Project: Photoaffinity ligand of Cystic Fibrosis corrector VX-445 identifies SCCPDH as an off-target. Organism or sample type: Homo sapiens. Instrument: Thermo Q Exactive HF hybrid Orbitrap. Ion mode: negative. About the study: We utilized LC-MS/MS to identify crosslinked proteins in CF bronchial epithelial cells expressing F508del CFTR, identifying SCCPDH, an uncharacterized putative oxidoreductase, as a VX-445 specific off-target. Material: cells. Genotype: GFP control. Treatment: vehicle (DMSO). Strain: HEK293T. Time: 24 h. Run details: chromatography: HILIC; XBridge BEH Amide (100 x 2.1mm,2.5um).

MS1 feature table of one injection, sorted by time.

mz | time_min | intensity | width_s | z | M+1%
135.970 | 1.39 | 6.8e4 | 4 | - | -
125.096 | 1.39 | 2.8e4 | 6 | - | -
212.997 | 1.39 | 2.4e4 | 3 | - | -
128.996 | 1.40 | 2.9e4 | 29 | - | -
329.161 | 1.41 | 3.2e4 | 11 | - | -
214.144 | 1.41 | 1.7e5 | 3 | 1 | 12
236.096 | 1.41 | 8.4e4 | 3 | - | -
159.102 | 1.41 | 4.7e4 | 6 | - | -
180.878 | 1.41 | 3.8e4 | 2 | - | -
287.114 | 1.42 | 3.8e4 | 6 | - | -
157.871 | 1.42 | 2.4e4 | 4 | - | -
170.985 | 1.43 | 7.5e4 | 3 | - | -
740.548 | 1.43 | 1.6e5 | 3 | 1 | 42
178.880 | 1.43 | 1.4e5 | 3 | - | -
106.041 | 1.43 | 8.1e4 | 1 | - | -
180.878 | 1.43 | 5.6e4 | 2 | - | -
160.062 | 1.43 | 2.5e4 | 2 | - | -
157.872 | 1.44 | 3.3e4 | 2 | - | -
203.092 | 1.44 | 2.6e4 | 6 | - | -
169.086 | 1.44 | 2.5e4 | 14 | - | -
173.081 | 1.44 | 1.9e5 | 6 | 1 | 10
171.066 | 1.44 | 6.1e4 | 8 | - | -
200.129 | 1.44 | 4.9e4 | 3 | - | -
229.108 | 1.44 | 3.7e4 | 8 | - | -
223.020 | 1.44 | 3.4e4 | 18 | - | -
225.007 | 1.44 | 3.3e4 | 3 | - | -
747.520 | 1.44 | 2.4e4 | 3 | - | -
256.155 | 1.44 | 2.3e4 | 3 | - | -
208.984 | 1.44 | 2.2e4 | 25 | - | -
155.873 | 1.45 | 9.7e4 | 5 | - | -
259.119 | 1.45 | 8.3e4 | 11 | - | -
482.176 | 1.45 | 3.4e4 | 4 | - | -
297.171 | 1.45 | 2.7e4 | 3 | - | -
269.131 | 1.45 | 2.2e4 | 2 | - | -
215.092 | 1.45 | 7.1e4 | 7 | - | -
803.565 | 1.45 | 2.6e4 | 4 | - | -
89.024 | 1.46 | 1.7e5 | 118 | - | -
261.134 | 1.46 | 4.4e4 | 3 | - | -
777.550 | 1.46 | 3.9e4 | 4 | - | -
750.530 | 1.46 | 2.7e4 | 4 | - | -
255.088 | 1.46 | 5.6e4 | 6 | - | -
127.076 | 1.46 | 2.7e4 | 10 | - | -
479.016 | 1.46 | 2.4e4 | 19 | - | -
251.002 | 1.46 | 2.4e4 | 3 | - | -
802.562 | 1.46 | 4.9e4 | 4 | - | -
287.084 | 1.46 | 2.7e4 | 3 | - | -
533.026 | 1.46 | 2.4e4 | 5 | - | -
401.106 | 1.46 | 2.3e4 | 3 | - | -
461.007 | 1.46 | 2.2e4 | 20 | - | -
199.170 | 1.47 | 6.2e4 | 3 | - | -
478.294 | 1.47 | 5.3e4 | 3 | - | -
364.995 | 1.47 | 4.8e4 | 3 | - | -
511.183 | 1.47 | 4.4e4 | 3 | 1 | 31
509.288 | 1.47 | 4.3e4 | 4 | - | -
301.121 | 1.47 | 3.2e4 | 3 | - | -
563.016 | 1.47 | 2.9e4 | 17 | - | -
530.289 | 1.47 | 2.7e4 | 4 | - | -
534.320 | 1.47 | 2.6e4 | 3 | - | -
210.884 | 1.47 | 2.3e4 | 2 | - | -
506.289 | 1.47 | 2.1e5 | 3 | 1 | 26
540.331 | 1.47 | 1.2e5 | 3 | 1 | 29
776.546 | 1.47 | 9.5e4 | 5 | - | -
431.016 | 1.47 | 7.3e4 | 4 | - | -
594.342 | 1.47 | 6.6e4 | 3 | 1 | 33
572.385 | 1.47 | 6.2e4 | 3 | - | -
226.978 | 1.47 | 5.7e4 | 2 | - | -
552.274 | 1.47 | 5.5e4 | 3 | 1 | 36
249.078 | 1.47 | 4.3e4 | 3 | - | -
554.289 | 1.47 | 3.6e4 | 3 | - | -
694.431 | 1.47 | 3.3e4 | 4 | 1 | 52
568.363 | 1.47 | 3.2e4 | 3 | - | -
477.001 | 1.47 | 3.2e4 | 4 | - | -
409.236 | 1.47 | 3.2e4 | 3 | - | -
409.272 | 1.47 | 3.2e4 | 3 | - | -
441.020 | 1.47 | 3.0e4 | 5 | - | -
499.004 | 1.47 | 2.9e4 | 4 | - | -
447.010 | 1.47 | 2.8e4 | 5 | - | -
531.010 | 1.47 | 2.8e4 | 18 | - | -
566.311 | 1.47 | 2.7e4 | 3 | - | -
509.007 | 1.47 | 2.6e4 | 4 | - | -
714.509 | 1.47 | 2.5e4 | 3 | - | -
273.098 | 1.47 | 2.5e4 | 6 | - | -
415.005 | 1.47 | 2.4e4 | 5 | - | -
541.014 | 1.47 | 2.4e4 | 4 | - | -
523.023 | 1.47 | 2.3e4 | 19 | - | -
509.044 | 1.47 | 2.3e4 | 4 | - | -
207.012 | 1.48 | 1.9e5 | 3 | 1 | 11
485.338 | 1.48 | 1.9e5 | 4 | 1 | 26
186.113 | 1.48 | 1.2e5 | 3 | - | -
566.347 | 1.48 | 9.6e4 | 3 | 1 | 38
483.152 | 1.48 | 8.5e4 | 3 | 1 | 27
391.289 | 1.48 | 7.8e4 | 3 | 1 | 27
316.739 | 1.48 | 7.1e4 | 2 | - | -
528.273 | 1.48 | 7.0e4 | 3 | 1 | 31
371.059 | 1.48 | 6.6e4 | 3 | 1 | 24
449.007 | 1.48 | 6.5e4 | 4 | - | -
413.025 | 1.48 | 6.2e4 | 4 | - | -
463.022 | 1.48 | 6.0e4 | 4 | - | -
797.606 | 1.48 | 5.3e4 | 5 | - | -
538.315 | 1.48 | 4.9e4 | 3 | - | -
